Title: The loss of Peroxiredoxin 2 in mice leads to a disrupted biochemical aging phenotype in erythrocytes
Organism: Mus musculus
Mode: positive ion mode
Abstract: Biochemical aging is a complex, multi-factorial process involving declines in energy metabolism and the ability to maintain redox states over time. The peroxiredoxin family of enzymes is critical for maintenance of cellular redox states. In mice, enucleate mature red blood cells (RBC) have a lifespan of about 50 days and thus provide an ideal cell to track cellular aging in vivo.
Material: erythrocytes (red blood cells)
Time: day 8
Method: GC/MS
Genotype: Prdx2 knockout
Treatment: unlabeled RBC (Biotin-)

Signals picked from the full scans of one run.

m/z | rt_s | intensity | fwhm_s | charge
135.0 | 1000 | 1.5e5 | 2 | -
327.3 | 1000 | 1.2e5 | 3 | -
132.5 | 1000 | 1.1e5 | 2 | -
72.1 | 1000 | 1.5e5 | 3 | -
428.8 | 1001 | 1.4e5 | 4 | -
399.2 | 1001 | 7.4e4 | 1 | -
357.2 | 1001 | 7.3e4 | 2 | -
76.9 | 1001 | 7.5e4 | 2 | -
97.1 | 1001 | 6.8e4 | 1 | -
356.3 | 1001 | 8.5e4 | 3 | -
223.2 | 1001 | 6.7e4 | 2 | -
323.0 | 1001 | 6.4e4 | 2 | -
146.7 | 1001 | 3.0e5 | 2 | -
415.1 | 1001 | 1.2e5 | 2 | -
131.0 | 1001 | 9.4e4 | 1 | -
342.4 | 1002 | 1.3e5 | 2 | -
355.1 | 1002 | 1.7e5 | 3 | -
179.2 | 1002 | 1.0e5 | 1 | -
134.1 | 1002 | 7.5e4 | 4 | -
251.2 | 1002 | 7.3e4 | 2 | -
176.5 | 1002 | 6.6e4 | 2 | -
72.4 | 1002 | 2.9e5 | 1 | -
340.2 | 1002 | 9.0e4 | 6 | -
266.0 | 1002 | 6.6e4 | 2 | -
280.5 | 1003 | 1.6e5 | 3 | -
146.1 | 1003 | 1.1e5 | 4 | -
163.0 | 1003 | 8.0e4 | 2 | -
82.1 | 1003 | 6.3e4 | 2 | -
205.9 | 1003 | 2.4e5 | 3 | -
177.0 | 1003 | 1.2e5 | 2 | -
279.5 | 1003 | 1.0e5 | 2 | -
250.9 | 1003 | 8.1e4 | 1 | -
279.9 | 1004 | 7.6e4 | 4 | -
325.4 | 1004 | 1.0e5 | 2 | -
295.1 | 1004 | 7.8e4 | 2 | -
190.1 | 1004 | 7.0e4 | 4 | -
328.0 | 1004 | 6.9e4 | 5 | -
95.2 | 1005 | 8.6e4 | 5 | -
268.1 | 1005 | 7.0e4 | 4 | -
344.1 | 1005 | 6.4e4 | 2 | -
